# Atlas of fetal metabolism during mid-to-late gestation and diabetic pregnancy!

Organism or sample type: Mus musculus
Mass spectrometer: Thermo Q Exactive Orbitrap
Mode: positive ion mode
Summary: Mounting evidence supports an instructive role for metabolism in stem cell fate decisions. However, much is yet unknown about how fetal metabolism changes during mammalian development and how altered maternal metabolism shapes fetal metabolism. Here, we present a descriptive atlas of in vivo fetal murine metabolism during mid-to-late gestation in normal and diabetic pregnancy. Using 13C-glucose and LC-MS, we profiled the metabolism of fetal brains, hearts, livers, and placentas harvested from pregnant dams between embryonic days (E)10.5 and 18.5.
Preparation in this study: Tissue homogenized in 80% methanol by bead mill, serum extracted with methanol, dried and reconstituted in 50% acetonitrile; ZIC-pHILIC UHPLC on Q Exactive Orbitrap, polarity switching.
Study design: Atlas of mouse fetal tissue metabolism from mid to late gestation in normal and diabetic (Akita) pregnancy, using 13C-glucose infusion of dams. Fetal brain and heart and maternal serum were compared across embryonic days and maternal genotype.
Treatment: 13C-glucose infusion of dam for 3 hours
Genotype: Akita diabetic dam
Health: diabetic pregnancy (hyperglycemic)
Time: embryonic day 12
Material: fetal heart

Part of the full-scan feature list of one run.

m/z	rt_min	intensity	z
282.0826	5.36	1.8e5	-
348.1410	5.36	1.6e5	-
213.0941	5.36	1.2e5	-
383.2167	5.36	7.1e4	-
134.1228	5.36	7.1e4	-
278.1230	5.36	6.5e4	1
410.0870	5.36	5.5e4	-
632.1134	5.36	4.4e4	-
135.1145	5.36	3.9e4	-
193.1181	5.36	2.9e4	-
320.1696	5.36	2.4e4	-
192.0864	5.36	2.2e4	-
226.1070	5.36	2.1e4	-
210.0429	5.41	2.3e5	-
212.0864	5.41	1.8e5	-
224.1125	5.41	1.6e5	-
175.0712	5.41	1.5e5	-
518.1752	5.41	1.1e5	-
616.1755	5.41	9.8e4	-
201.0635	5.41	9.4e4	-
222.0968	5.41	7.4e4	-
134.1121	5.41	6.8e4	-
212.0518	5.41	6.1e4	-
134.1015	5.41	5.1e4	-
266.1229	5.41	4.7e4	-
432.0687	5.41	3.4e4	-
526.1614	5.41	3.2e4	-
171.1014	5.41	3.0e4	-
578.1763	5.41	2.6e4	-
158.0446	5.41	2.5e4	-
143.1065	5.41	2.2e4	-
212.1284	5.46	2.0e5	-
118.1003	5.46	1.5e5	-
206.1385	5.46	1.2e5	-
529.2180	5.46	1.1e5	1
396.1077	5.46	8.6e4	-
277.0847	5.46	6.4e4	-
127.0502	5.46	5.8e4	-
589.2196	5.46	5.7e4	-
212.0152	5.46	3.7e4	-
218.1133	5.46	3.3e4	-
373.1362	5.46	3.3e4	-
421.1298	5.46	2.5e4	-
135.1235	5.46	2.4e4	-
188.0375	5.46	2.1e4	-
188.0915	5.51	1.7e5	-
356.2171	5.51	1.3e5	1
118.0521	5.51	1.0e5	-
327.1211	5.51	4.6e4	-
190.0983	5.51	3.4e4	-
164.0737	5.51	2.9e4	-
306.1904	5.51	2.7e4	-
292.1498	5.51	2.5e4	-
312.1646	5.51	2.4e4	-
187.1803	5.51	2.3e4	-
500.2958	5.51	2.3e4	-
505.2198	5.51	2.1e4	-
600.1587	5.51	2.1e4	-
250.1394	5.51	1.8e4	-
184.1331	5.51	1.7e4	-
112.0396	5.51	1.5e4	-
622.1394	5.51	1.5e4	-
206.0665	5.51	1.2e4	-
358.1059	5.56	1.7e5	1
400.1141	5.56	1.7e5	1
482.1541	5.56	1.6e5	1
282.1191	5.56	1.4e5	-
118.1016	5.56	1.2e5	-
376.1163	5.56	6.2e4	-
100.0397	5.56	5.3e4	-
187.0711	5.56	5.1e4	-
455.1797	5.56	4.5e4	-
244.1109	5.56	3.9e4	-
617.1783	5.56	3.7e4	-
352.1705	5.56	3.5e4	-
177.0867	5.56	3.1e4	-
467.0422	5.56	2.4e4	-
155.0561	5.56	2.4e4	-
416.0880	5.56	2.2e4	-
84.0813	5.56	2.2e4	-
339.1755	5.56	1.9e4	-
430.2537	5.56	1.9e4	-
341.1732	5.61	1.1e5	-
245.0157	5.61	9.9e4	-
244.1286	5.61	8.0e4	-
118.0833	5.61	7.7e4	-
422.1811	5.61	6.3e4	-
212.1187	5.61	5.7e4	-
198.1235	5.61	5.5e4	-
216.1227	5.61	5.0e4	-
399.3573	5.61	4.9e4	-
269.1349	5.61	4.3e4	-
456.1029	5.61	4.2e4	-
217.0677	5.61	4.2e4	-
118.1042	5.61	4.0e4	-
286.1139	5.61	3.3e4	-
235.0921	5.61	3.2e4	-
733.2533	5.61	3.1e4	-
384.1788	5.61	2.9e4	-
216.0861	5.61	2.8e4	-
